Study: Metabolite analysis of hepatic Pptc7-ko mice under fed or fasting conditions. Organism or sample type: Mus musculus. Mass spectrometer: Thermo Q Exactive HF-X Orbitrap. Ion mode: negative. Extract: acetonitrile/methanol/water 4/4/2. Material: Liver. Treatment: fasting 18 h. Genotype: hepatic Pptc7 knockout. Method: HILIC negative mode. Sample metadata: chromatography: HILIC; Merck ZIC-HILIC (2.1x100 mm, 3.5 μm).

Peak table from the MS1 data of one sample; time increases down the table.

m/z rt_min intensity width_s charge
686.1413 9.64 1.1e6 3 1
370.8684 9.64 9.8e5 17 -
166.0171 9.64 9.3e5 2 -
145.0608 9.64 8.8e5 2 -
119.9459 9.64 7.9e5 11 -
111.9461 9.64 6.9e5 2 -
196.0720 9.65 2.2e6 6 1
140.9076 9.65 1.7e6 19 1
146.8496 9.65 8.6e5 17 -
141.1229 9.66 1.3e6 17 -
147.0788 9.66 6.4e5 17 -
116.0244 9.67 1.7e6 35 -
310.9018 9.67 1.7e6 16 -
292.8912 9.67 1.4e6 16 -
391.9080 9.67 1.2e6 19 -
254.9607 9.67 6.5e5 36 -
79.9562 9.71 3.2e6 4 -
453.1117 9.71 9.6e5 4 1
166.0171 9.71 5.6e5 2 -
348.0868 9.73 5.4e5 5 1
187.0968 9.74 5.6e5 9 -
99.0077 9.75 1.5e6 17 -
290.9448 9.78 2.1e6 12 1
129.0183 9.78 1.7e6 62 -
196.0584 9.78 1.4e6 5 1
111.0077 9.78 1.2e6 14 -
112.9870 9.78 1.2e6 16 -
220.0069 9.78 6.9e5 5 -
85.0033 9.78 6.5e5 43 -
114.9352 9.79 2.2e6 28 -
103.0390 9.79 1.9e6 11 -
151.0173 9.79 1.8e6 4 -
88.0393 9.79 1.1e6 6 -
207.0504 9.80 1.3e6 5 -
190.0348 9.80 5.6e5 12 -
537.6647 9.81 7.8e5 3 1
214.8321 9.81 5.9e5 12 -
524.6559 9.82 2.0e6 3 2
154.8758 9.82 5.1e5 27 -
351.0566 9.83 2.9e6 3 1
184.0582 9.83 1.8e6 4 -
101.0233 9.83 1.6e6 14 -
113.0234 9.83 1.1e6 7 -
274.9498 9.83 1.1e6 7 -
258.9859 9.83 1.0e6 6 -
174.0163 9.83 6.4e5 7 -
507.6646 9.83 6.1e5 3 -
512.6563 9.83 2.5e6 4 2
198.0430 9.83 5.1e5 4 -
511.6480 9.84 1.4e6 3 2
499.6493 9.86 2.2e6 3 2
174.9826 9.87 2.4e6 3 -
498.6411 9.87 1.1e6 4 2
175.1720 9.88 4.5e6 6 1
175.0680 9.88 2.5e6 3 1
253.0018 9.88 1.7e6 6 -
174.4569 9.88 6.9e5 4 -
257.0275 9.88 5.6e5 6 -
175.8756 9.88 5.4e5 6 -
175.0657 9.89 2.8e6 7 1
175.1773 9.89 1.1e6 2 -
260.0021 9.89 1.1e6 7 -
497.6328 9.89 9.6e5 3 2
151.0172 9.89 7.1e5 4 -
212.8342 9.89 5.4e5 12 -
522.6701 9.89 5.2e5 3 2
485.6335 9.90 2.5e6 4 2
217.1073 9.90 5.8e5 5 -
371.0827 9.91 1.1e6 6 1
473.6336 9.92 2.9e6 4 2
292.9456 9.92 1.3e6 12 -
259.1295 9.92 7.0e5 5 -
484.6254 9.92 5.2e5 4 -
208.9340 9.93 2.8e6 11 -
472.6257 9.93 1.7e6 3 2
286.9116 9.93 1.1e6 9 -
233.9237 9.93 1.0e6 11 1
157.0049 9.94 5.7e5 40 -
79.9562 9.95 3.2e6 5 -
270.1014 9.95 5.5e5 37 -
145.0609 9.96 1.0e6 2 -
435.0660 9.96 1.0e6 3 1
166.0171 9.96 9.9e5 3 -
379.0706 9.96 5.6e5 4 -
237.9499 9.97 8.5e5 9 -
230.9963 9.97 6.3e5 5 -
391.5710 9.98 2.4e6 3 2
84.9501 9.98 2.4e6 20 -
586.0956 9.98 2.2e6 4 1
459.6181 9.98 2.0e6 3 2
272.8829 9.98 1.8e6 6 -
136.8906 9.98 1.7e6 5 -
191.0190 9.98 1.3e6 12 1
236.9526 9.98 1.2e6 9 1
210.9309 9.98 1.2e6 10 -
413.0910 9.98 1.2e6 4 1
195.9050 9.98 1.1e6 6 1
161.9127 9.98 1.1e6 5 -
806.1321 9.98 1.1e6 3 1
177.0396 9.98 1.1e6 7 -
